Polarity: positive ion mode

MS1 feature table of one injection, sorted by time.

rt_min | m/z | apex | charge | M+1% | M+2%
4.99 | 581.161 | 1.1e1 | - | - | -
5.00 | 114.966 | 1.2e1 | - | - | -
5.01 | 145.933 | 1.5e1 | - | - | -
5.01 | 110.021 | 1.5e1 | - | - | -
5.01 | 100.507 | 1.1e1 | - | - | -
5.01 | 141.961 | 4.3e1 | - | - | -
5.01 | 672.191 | 2.1e1 | - | - | -
5.01 | 495.134 | 1.8e1 | - | - | -
5.02 | 171.992 | 1.2e1 | - | - | -
5.03 | 111.985 | 2.6e1 | - | - | -
5.03 | 209.157 | 1.7e1 | - | - | -
5.04 | 594.276 | 2.5e1 | - | - | -
5.04 | 578.178 | 1.3e1 | - | - | -
5.06 | 493.132 | 1.7e1 | - | - | -
5.07 | 331.080 | 2.0e1 | - | - | -
5.07 | 655.191 | 4.1e1 | - | - | -
5.08 | 609.180 | 5.3e1 | - | - | -
5.09 | 115.966 | 1.9e1 | - | - | -
5.09 | 596.280 | 1.5e1 | - | - | -
5.10 | 114.972 | 1.2e1 | - | - | -
5.10 | 117.939 | 1.2e1 | - | - | -
5.11 | 509.125 | 3.4e1 | - | - | -
5.12 | 186.957 | 3.2e1 | - | - | -
5.12 | 100.505 | 1.1e1 | - | - | -
5.14 | 627.173 | 1.8e1 | - | - | -
5.14 | 552.256 | 1.7e1 | - | - | -
5.14 | 358.273 | 1.3e1 | - | - | -
5.15 | 570.175 | 1.6e1 | - | - | -
5.16 | 595.164 | 4.0e1 | - | - | -
5.16 | 100.509 | 1.1e1 | - | - | -
5.17 | 802.233 | 4.1e1 | - | - | -
5.17 | 169.979 | 1.9e1 | - | - | -
5.17 | 112.956 | 1.1e1 | - | - | -
5.18 | 799.177 | 1.9e1 | - | - | -
5.20 | 297.222 | 1.1e1 | - | - | -
5.20 | 158.004 | 1.0e1 | - | - | -
5.22 | 655.180 | 1.0e1 | - | - | -
5.23 | 357.135 | 1.2e1 | - | - | -
5.24 | 209.151 | 1.7e1 | - | - | -
5.24 | 801.245 | 1.7e1 | - | - | -
5.25 | 139.024 | 1.3e1 | - | - | -
5.26 | 186.957 | 3.5e1 | - | - | -
5.27 | 263.979 | 1.1e1 | - | - | -
5.28 | 891.163 | 2.9e1 | - | - | -
5.28 | 892.188 | 1.5e1 | - | - | -
5.29 | 829.177 | 4.2e1 | - | - | -
5.29 | 141.963 | 4.1e1 | - | - | -
5.29 | 143.960 | 1.2e1 | - | - | -
5.30 | 141.960 | 3.8e1 | - | - | -
5.30 | 988.261 | 1.3e1 | - | - | -
5.31 | 1040.187 | 3.2e1 | - | - | -
5.31 | 830.192 | 2.4e1 | - | - | -
5.31 | 1531.299 | 2.3e1 | - | - | -
5.31 | 330.076 | 2.3e1 | - | - | -
5.31 | 494.963 | 1.8e1 | - | - | -
5.32 | 757.203 | 3.2e1 | - | - | -
5.32 | 525.128 | 2.5e1 | - | - | -
5.32 | 515.118 | 2.3e1 | - | - | -
5.33 | 355.093 | 9.1e0 | - | - | -
5.34 | 393.189 | 4.8e1 | - | - | -
5.34 | 154.994 | 2.2e1 | - | - | -
5.35 | 469.036 | 1.2e1 | - | - | -
5.37 | 191.141 | 3.8e1 | - | - | -
5.37 | 114.975 | 1.2e1 | - | - | -
5.37 | 139.989 | 1.0e1 | - | - | -
5.38 | 186.959 | 4.2e1 | - | - | -
5.38 | 149.129 | 1.0e1 | - | - | -
5.39 | 185.116 | 1.9e1 | - | - | -
5.39 | 169.981 | 1.6e1 | - | - | -
5.41 | 520.230 | 2.6e1 | - | - | -
5.41 | 154.991 | 1.3e1 | - | - | -
5.43 | 141.959 | 3.5e1 | - | - | -
5.44 | 182.983 | 1.2e1 | - | - | -
5.45 | 186.958 | 4.1e1 | - | - | -
5.46 | 111.983 | 2.4e1 | - | - | -
5.46 | 775.201 | 1.4e1 | - | - | -
5.47 | 141.963 | 3.5e1 | - | - | -
5.47 | 241.885 | 1.0e1 | - | - | -
5.48 | 659.205 | 2.0e1 | - | - | -
5.49 | 236.948 | 1.3e1 | - | - | -
5.49 | 117.937 | 9.7e0 | - | - | -
5.52 | 509.144 | 1.6e1 | - | - | -
5.53 | 331.083 | 4.8e1 | - | - | -
5.54 | 671.202 | 2.4e1 | - | - | -
5.54 | 112.961 | 1.5e1 | - | - | -
5.54 | 517.169 | 1.1e1 | - | - | -
5.55 | 754.250 | 5.1e1 | - | - | -
5.55 | 711.189 | 3.3e1 | - | - | -
5.55 | 755.271 | 1.8e1 | - | - | -
5.56 | 154.994 | 1.8e1 | - | - | -
5.56 | 177.058 | 1.4e1 | - | - | -
5.56 | 641.190 | 1.0e1 | - | - | -
5.56 | 835.264 | 2.3e1 | - | - | -
5.56 | 715.193 | 1.6e1 | - | - | -
5.57 | 159.966 | 1.4e1 | - | - | -
5.57 | 100.507 | 1.1e1 | - | - | -
5.57 | 285.178 | 1.0e1 | - | - | -
5.58 | 158.003 | 1.6e1 | - | - | -
5.60 | 171.994 | 1.2e1 | - | - | -
5.61 | 100.507 | 1.1e1 | - | - | -
